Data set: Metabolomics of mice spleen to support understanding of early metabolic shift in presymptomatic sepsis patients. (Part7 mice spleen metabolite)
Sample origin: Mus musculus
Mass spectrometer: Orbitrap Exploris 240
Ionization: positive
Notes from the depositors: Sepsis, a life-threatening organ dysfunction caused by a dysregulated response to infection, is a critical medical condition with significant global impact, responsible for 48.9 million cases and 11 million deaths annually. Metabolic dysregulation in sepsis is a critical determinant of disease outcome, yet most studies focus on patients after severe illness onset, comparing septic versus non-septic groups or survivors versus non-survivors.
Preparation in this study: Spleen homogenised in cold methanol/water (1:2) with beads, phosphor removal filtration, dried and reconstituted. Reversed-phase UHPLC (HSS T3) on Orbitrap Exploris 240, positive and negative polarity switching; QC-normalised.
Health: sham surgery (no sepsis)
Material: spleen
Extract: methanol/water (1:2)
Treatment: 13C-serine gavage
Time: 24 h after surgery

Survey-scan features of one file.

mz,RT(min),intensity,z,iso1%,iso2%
706.887,7.47,2.0e6,2,131,-
565.912,7.47,1.9e6,-,-,-
309.227,7.47,1.4e6,-,-,-
807.445,7.47,1.0e6,3,165,-
255.157,7.48,5.9e5,-,-,-
642.698,7.49,2.3e6,-,-,-
642.531,7.49,2.2e6,3,73,-
771.036,7.49,2.1e6,-,-,-
771.237,7.49,2.0e6,-,-,-
771.438,7.49,1.3e6,-,-,-
770.636,7.49,1.3e6,1,47,-
770.836,7.50,2.0e6,-,-,-
563.109,7.50,1.6e6,-,-,-
937.509,7.50,1.5e6,3,142,-
563.510,7.50,1.1e6,-,-,-
167.107,7.50,4.4e5,-,-,-
709.131,7.50,4.0e5,-,-,-
563.309,7.51,1.4e6,-,-,-
965.493,7.51,1.3e6,2,73,-
562.908,7.51,1.0e6,-,-,-
965.243,7.51,4.8e5,-,-,-
772.598,7.51,4.4e5,-,-,-
965.744,7.52,1.1e6,2,68,-
293.196,7.52,4.7e5,-,-,-
772.798,7.52,3.9e5,-,-,-
155.107,7.54,6.7e5,-,-,-
795.614,7.54,5.6e5,-,-,-
101.060,7.54,2.9e5,-,-,-
795.414,7.55,9.6e5,-,-,-
88.021,7.55,4.7e5,-,-,-
795.815,7.55,4.7e5,-,-,-
212.164,7.56,1.3e6,-,-,-
236.072,7.57,1.7e6,-,-,-
158.027,7.57,1.5e6,-,-,-
197.151,7.58,7.4e5,-,-,-
109.065,7.58,6.1e5,-,-,-
83.086,7.58,5.0e5,-,-,-
151.112,7.58,4.1e5,-,-,-
315.134,7.58,4.1e5,-,-,-
640.391,7.58,3.9e5,-,-,-
287.149,7.59,2.0e6,-,-,-
214.180,7.59,1.8e6,-,-,-
347.170,7.59,1.1e6,-,-,-
268.188,7.59,8.4e5,-,-,-
236.162,7.59,7.0e5,-,-,-
247.130,7.60,9.7e5,-,-,-
227.127,7.60,3.4e5,-,-,-
728.445,7.60,3.3e5,-,-,-
207.138,7.61,2.2e6,-,-,-
216.196,7.61,7.8e5,-,-,-
439.278,7.61,6.2e5,-,-,-
203.128,7.62,1.1e6,-,-,-
181.122,7.62,8.9e5,-,-,-
461.291,7.62,7.5e5,2,43,-
238.178,7.62,4.5e5,-,-,-
225.110,7.62,3.9e5,-,-,-
185.117,7.62,3.3e5,-,-,-
213.149,7.62,3.1e5,-,-,-
217.143,7.62,3.0e5,-,-,-
483.304,7.63,7.7e5,2,58,-
505.317,7.63,7.5e5,-,-,-
381.254,7.65,1.2e6,-,-,-
527.330,7.65,7.5e5,2,59,-
549.343,7.65,6.0e5,-,-,-
570.423,7.65,5.6e5,-,-,-
87.044,7.66,2.3e6,-,-,-
683.545,7.66,1.3e6,-,-,-
205.143,7.66,1.2e6,-,-,-
683.378,7.66,1.2e6,3,80,-
820.053,7.66,1.0e6,-,-,-
819.850,7.66,8.1e5,-,-,-
820.253,7.66,7.8e5,-,-,-
571.357,7.66,5.1e5,-,-,-
820.454,7.66,4.5e5,-,-,-
144.138,7.67,7.0e5,-,-,-
241.141,7.67,6.8e5,-,-,-
186.149,7.67,6.4e5,-,-,-
187.133,7.67,4.3e5,-,-,-
169.122,7.67,3.4e5,-,-,-
201.148,7.67,3.3e5,-,-,-
311.183,7.67,2.7e5,-,-,-
137.096,7.67,2.7e5,-,-,-
332.161,7.68,2.4e6,1,18,-
257.222,7.68,1.2e6,-,-,-
315.134,7.68,7.3e5,-,-,-
337.116,7.68,6.8e5,-,-,-
384.296,7.68,6.7e5,-,-,-
367.269,7.68,5.2e5,-,-,-
163.075,7.69,8.7e5,-,-,-
261.110,7.69,3.2e5,-,-,-
259.238,7.71,1.7e6,-,-,-
266.173,7.72,2.5e6,-,-,-
217.122,7.72,1.0e6,-,-,-
200.164,7.72,4.2e5,-,-,-
198.185,7.72,4.0e5,-,-,-
267.195,7.72,3.9e5,-,-,-
255.157,7.72,3.7e5,-,-,-
495.224,7.73,1.3e6,-,-,-
299.062,7.73,1.0e6,-,-,-
113.060,7.74,6.3e5,-,-,-
199.180,7.74,4.4e5,-,-,-
266.152,7.76,2.2e6,1,16,-
229.180,7.76,2.2e6,-,-,-
177.055,7.76,1.6e6,-,-,-
149.023,7.76,1.4e6,-,-,-
298.178,7.76,1.2e6,-,-,-
242.212,7.76,1.1e6,-,-,-
227.212,7.76,7.4e5,-,-,-
97.101,7.76,4.0e5,-,-,-
246.222,7.76,3.7e5,-,-,-
107.049,7.77,2.1e6,-,-,-
243.195,7.77,1.3e6,-,-,-
95.085,7.77,6.1e5,-,-,-
203.086,7.77,3.9e5,-,-,-
151.148,7.77,2.7e5,-,-,-
109.101,7.78,1.4e6,-,-,-
241.178,7.79,5.4e5,-,-,-
841.708,7.79,4.1e5,-,-,-
821.514,7.79,3.6e5,-,-,-
789.043,7.80,4.0e5,-,-,-
217.143,7.80,3.6e5,-,-,-
346.222,7.81,8.2e5,-,-,-
191.164,7.81,5.6e5,-,-,-
195.138,7.81,4.0e5,-,-,-
224.062,7.82,2.6e6,-,-,-
225.061,7.82,2.0e6,-,-,-
225.043,7.82,8.0e5,-,-,-
267.195,7.82,2.8e5,-,-,-
448.218,7.83,1.7e6,-,-,-
240.196,7.83,4.7e5,-,-,-
215.164,7.83,4.4e5,-,-,-
219.138,7.83,2.7e5,-,-,-
265.104,7.84,1.0e6,-,-,-
170.154,7.84,7.9e5,-,-,-
237.157,7.84,7.6e5,-,-,-
308.170,7.84,5.6e5,-,-,-
241.141,7.84,4.4e5,-,-,-
100.076,7.84,3.3e5,-,-,-
201.149,7.84,2.9e5,-,-,-
183.138,7.84,2.8e5,-,-,-
81.070,7.86,5.0e5,-,-,-
237.147,7.86,4.3e5,-,-,-
442.337,7.86,3.9e5,-,-,-
317.243,7.87,5.8e5,-,-,-
102.091,7.87,3.3e5,-,-,-
98.984,7.88,5.1e5,-,-,-
174.992,7.89,1.5e6,-,-,-
534.254,7.89,1.1e6,-,-,-
350.987,7.89,6.1e5,-,-,-
348.990,7.89,5.9e5,-,-,-
254.994,7.89,4.9e5,-,-,-
176.989,7.89,4.3e5,-,-,-
899.368,7.89,4.0e5,-,-,-
809.430,7.90,7.0e5,-,-,-
392.228,7.90,5.2e5,-,-,-
831.338,7.90,4.6e5,-,-,-
244.206,7.90,4.1e5,-,-,-
755.854,7.90,4.0e5,-,-,-
830.934,7.90,3.2e5,2,154,-
809.528,7.90,2.8e5,-,-,-
376.260,7.91,2.5e6,1,23,-
923.373,7.91,5.5e5,-,-,-
923.487,7.91,4.9e5,-,-,-
831.241,7.91,4.2e5,-,-,-
831.137,7.91,4.1e5,-,-,-
899.252,7.91,3.9e5,-,-,-
923.264,7.91,3.6e5,3,96,-
831.040,7.91,3.2e5,2,89,-
809.329,7.91,3.0e5,-,-,-
308.186,7.92,4.7e5,-,-,-
755.671,7.92,3.6e5,-,-,-
197.154,7.92,3.3e5,-,-,-
899.030,7.92,3.2e5,-,-,-
202.180,7.93,7.6e5,-,-,-
266.139,7.93,3.2e5,-,-,-
210.185,7.93,3.0e5,-,-,-
620.291,7.94,7.8e5,1,27,-
242.212,7.94,4.8e5,-,-,-
225.149,7.96,1.5e6,-,-,-
396.274,7.96,3.6e5,-,-,-
81.070,7.98,1.4e6,-,-,-
139.148,7.98,1.3e6,-,-,-
309.204,7.98,6.5e5,-,-,-
97.101,7.98,5.9e5,-,-,-
177.127,7.98,5.0e5,-,-,-
277.179,7.98,3.9e5,-,-,-
205.159,7.98,3.2e5,-,-,-
427.317,7.99,3.2e5,-,-,-
187.148,7.99,2.9e5,-,-,-
223.169,7.99,2.8e5,-,-,-
209.154,8.01,1.3e6,-,-,-
225.196,8.01,1.2e6,-,-,-
228.269,8.01,7.5e5,-,-,-
376.298,8.01,5.9e5,-,-,-
360.324,8.02,2.7e6,1,25,-
490.265,8.02,3.6e5,-,-,-
285.206,8.02,2.8e5,-,-,-
181.122,8.02,2.7e5,-,-,-
295.190,8.03,4.7e5,-,-,-
318.281,8.03,4.1e5,-,-,-
446.238,8.03,3.3e5,-,-,-
355.246,8.03,3.2e5,-,-,-
189.073,8.04,1.3e6,-,-,-
198.185,8.04,6.2e5,-,-,-
648.149,8.06,1.1e6,1,58,-
288.290,8.06,9.3e5,1,22,-
227.201,8.06,6.6e5,-,-,-
384.274,8.06,3.3e5,-,-,-
210.185,8.06,2.6e5,-,-,-
302.269,8.07,1.2e6,-,-,-
437.193,8.07,6.9e5,-,-,-
446.254,8.07,6.0e5,-,-,-
119.086,8.07,5.7e5,-,-,-
184.170,8.07,3.7e5,-,-,-
319.175,8.07,3.4e5,-,-,-
281.138,8.07,3.4e5,-,-,-
684.164,8.09,1.7e6,1,48,18
249.206,8.09,1.7e6,1,15,-
219.138,8.09,5.7e5,-,-,-
173.154,8.09,4.4e5,-,-,-
271.189,8.09,3.0e5,-,-,-
682.290,8.10,6.0e5,-,-,-
381.298,8.10,4.6e5,-,-,-
254.211,8.10,4.5e5,-,-,-
620.364,8.10,3.8e5,-,-,-
272.222,8.10,3.0e5,-,-,-
230.248,8.11,7.9e5,-,-,-
214.253,8.11,4.7e5,-,-,-
217.122,8.12,6.8e5,-,-,-
283.188,8.12,3.4e5,-,-,-
331.217,8.12,3.1e5,-,-,-
171.102,8.13,2.0e6,-,-,-
189.112,8.13,8.1e5,-,-,-
129.055,8.13,7.6e5,-,-,-
143.070,8.13,4.9e5,-,-,-
253.180,8.13,4.4e5,-,-,-
304.894,8.13,4.0e5,-,-,-
111.044,8.13,2.7e5,-,-,-
227.164,8.14,2.2e6,1,13,-
209.154,8.14,1.6e6,1,12,-
249.146,8.14,8.5e5,-,-,-
706.328,8.14,3.9e5,-,-,-
177.127,8.14,3.7e5,-,-,-
253.141,8.14,2.7e5,-,-,-
256.227,8.15,2.7e6,1,14,-
278.209,8.15,1.3e6,1,14,-
221.117,8.15,1.3e6,-,-,-
277.180,8.15,1.1e6,-,-,-
310.235,8.15,7.4e5,-,-,-
135.117,8.15,3.8e5,-,-,-
294.206,8.15,3.8e5,-,-,-
153.127,8.15,3.3e5,-,-,-
149.060,8.15,3.0e5,-,-,-
219.174,8.15,2.7e5,-,-,-
290.269,8.16,9.6e5,-,-,-
135.080,8.16,4.9e5,-,-,-
149.096,8.16,2.8e5,-,-,-
201.127,8.16,2.7e5,-,-,-
172.170,8.17,1.9e6,1,12,-
387.193,8.17,3.3e5,-,-,-
251.070,8.22,2.9e6,1,17,-
347.125,8.22,1.2e6,1,23,-
311.128,8.22,5.7e5,-,-,-
223.075,8.22,3.4e5,-,-,-
344.243,8.22,2.7e5,-,-,-
230.248,8.23,4.0e5,-,-,-
149.023,8.24,1.5e6,1,8,-
177.055,8.24,7.9e5,-,-,-
251.128,8.24,4.5e5,-,-,-
163.039,8.24,4.5e5,-,-,-
129.127,8.24,3.2e5,-,-,-
239.162,8.25,8.8e5,1,12,-
111.117,8.26,9.7e5,-,-,-
304.300,8.26,7.4e5,-,-,-
229.143,8.26,6.4e5,-,-,-
263.082,8.26,5.5e5,-,-,-
297.082,8.27,2.3e6,-,-,-
535.335,8.27,1.8e6,2,52,-
513.322,8.27,1.5e6,2,67,-
491.309,8.27,1.3e6,-,-,-
315.093,8.27,9.2e5,-,-,-
337.075,8.27,9.2e5,-,-,-
224.062,8.27,6.2e5,-,-,-
299.062,8.27,5.8e5,-,-,-
332.120,8.27,5.7e5,-,-,-
225.061,8.27,5.5e5,-,-,-
432.885,8.27,4.7e5,-,-,-
298.082,8.27,4.4e5,-,-,-
428.891,8.27,2.9e5,-,-,-
452.871,8.27,2.8e5,-,-,-
288.290,8.28,1.6e6,1,18,-
447.283,8.28,8.2e5,2,43,-
430.888,8.28,4.8e5,-,-,-
788.479,8.28,4.5e5,-,-,-
744.453,8.28,4.5e5,-,-,-
288.253,8.28,3.4e5,-,-,-
268.227,8.29,7.3e5,-,-,-
656.401,8.29,4.6e5,-,-,-
337.271,8.29,3.6e5,-,-,-
612.374,8.29,3.2e5,-,-,-
325.201,8.31,5.2e5,-,-,-
689.427,8.31,4.4e5,2,104,-
711.440,8.31,2.7e5,-,-,-
623.388,8.33,1.6e6,2,70,-
645.401,8.33,1.2e6,2,74,-
667.414,8.33,7.6e5,2,68,-
185.154,8.33,4.4e5,-,-,-
167.143,8.33,3.5e5,-,-,-
579.361,8.34,2.7e6,2,59,-
601.375,8.34,2.2e6,2,68,-
249.183,8.34,8.4e5,-,-,-
209.190,8.34,7.8e5,-,-,-
191.179,8.34,7.6e5,1,16,-
135.117,8.34,3.3e5,-,-,-
310.201,8.35,7.5e5,-,-,-
315.157,8.35,2.9e5,-,-,-
970.741,8.35,2.7e5,-,-,-
237.185,8.35,2.6e5,-,-,-
469.296,8.36,2.8e6,2,51,-
327.078,8.36,2.4e6,1,18,-
447.283,8.36,2.2e6,2,47,-
294.206,8.36,1.2e6,1,15,-
876.532,8.36,7.6e5,1,56,-
920.557,8.36,4.9e5,1,45,-
221.117,8.36,4.5e5,-,-,-
272.258,8.36,4.0e5,-,-,-
964.585,8.36,2.7e5,-,-,-
788.480,8.37,1.5e6,1,42,-
425.270,8.37,1.3e6,2,54,-
832.506,8.37,1.1e6,1,42,-
175.097,8.37,7.2e5,-,-,-
403.257,8.37,6.3e5,2,48,-
101.023,8.37,4.5e5,-,-,-
307.248,8.37,2.9e5,-,-,-
700.427,8.38,2.1e6,1,37,10
656.401,8.38,1.9e6,1,37,10
744.453,8.38,1.9e6,1,40,12
612.374,8.38,1.6e6,1,37,-
231.159,8.38,1.5e6,1,14,-
119.034,8.38,4.0e5,-,-,-
436.269,8.38,4.0e5,-,-,-
269.173,8.38,3.3e5,-,-,-
568.348,8.39,1.3e6,1,30,-
524.322,8.39,8.3e5,1,34,-
480.296,8.39,6.7e5,1,29,-
297.204,8.39,5.9e5,-,-,-
309.206,8.40,1.9e6,1,17,-
367.257,8.40,4.2e5,-,-,-
345.275,8.41,2.9e6,1,18,-
330.227,8.42,3.1e5,-,-,-
239.164,8.44,1.8e6,1,13,-
183.102,8.44,5.0e5,-,-,-
256.191,8.44,4.3e5,-,-,-
205.159,8.44,3.6e5,-,-,-
310.201,8.45,7.4e5,1,17,-
368.301,8.45,3.9e5,-,-,-
301.249,8.47,6.4e5,-,-,-
289.194,8.47,3.1e5,-,-,-
291.196,8.48,1.2e6,1,17,-
331.188,8.48,8.5e5,1,19,-
165.055,8.48,3.8e5,-,-,-
253.143,8.48,3.3e5,-,-,-
365.278,8.49,7.8e5,-,-,-
240.232,8.50,3.6e5,-,-,-
186.185,8.50,3.0e5,-,-,-
280.248,8.51,7.4e5,-,-,-
238.144,8.51,6.3e5,-,-,-
263.222,8.51,4.8e5,-,-,-
294.206,8.51,4.1e5,-,-,-
277.180,8.52,2.6e6,1,17,-
354.285,8.52,2.1e6,1,17,-
203.107,8.52,1.7e6,1,15,-
221.117,8.52,1.2e6,1,20,-
320.243,8.52,4.4e5,-,-,-
315.135,8.52,3.5e5,-,-,-
230.211,8.54,3.9e5,-,-,-
235.169,8.61,1.1e6,1,16,-
256.300,8.61,8.3e5,1,19,-
101.060,8.66,3.5e5,-,-,-
267.157,8.67,7.7e5,1,17,-
189.112,8.67,6.8e5,-,-,-
129.055,8.67,5.7e5,-,-,-
279.232,8.69,4.9e5,-,-,-
297.242,8.69,4.9e5,-,-,-
332.280,8.69,4.7e5,-,-,-
337.235,8.69,4.5e5,-,-,-
315.253,8.69,3.5e5,-,-,-
315.264,8.70,8.5e5,1,16,-
382.296,8.70,4.1e5,-,-,-
219.174,8.74,3.6e5,-,-,-
212.201,8.75,5.1e5,-,-,-
279.204,8.75,3.5e5,-,-,-
163.075,8.75,3.0e5,-,-,-
161.096,8.77,4.9e5,-,-,-
98.984,8.77,3.1e5,-,-,-
177.127,8.77,3.0e5,-,-,-
868.656,8.80,4.8e5,-,-,-
474.354,8.80,4.8e5,-,-,-
413.320,8.80,4.7e5,-,-,-
429.340,8.81,2.0e6,-,-,-
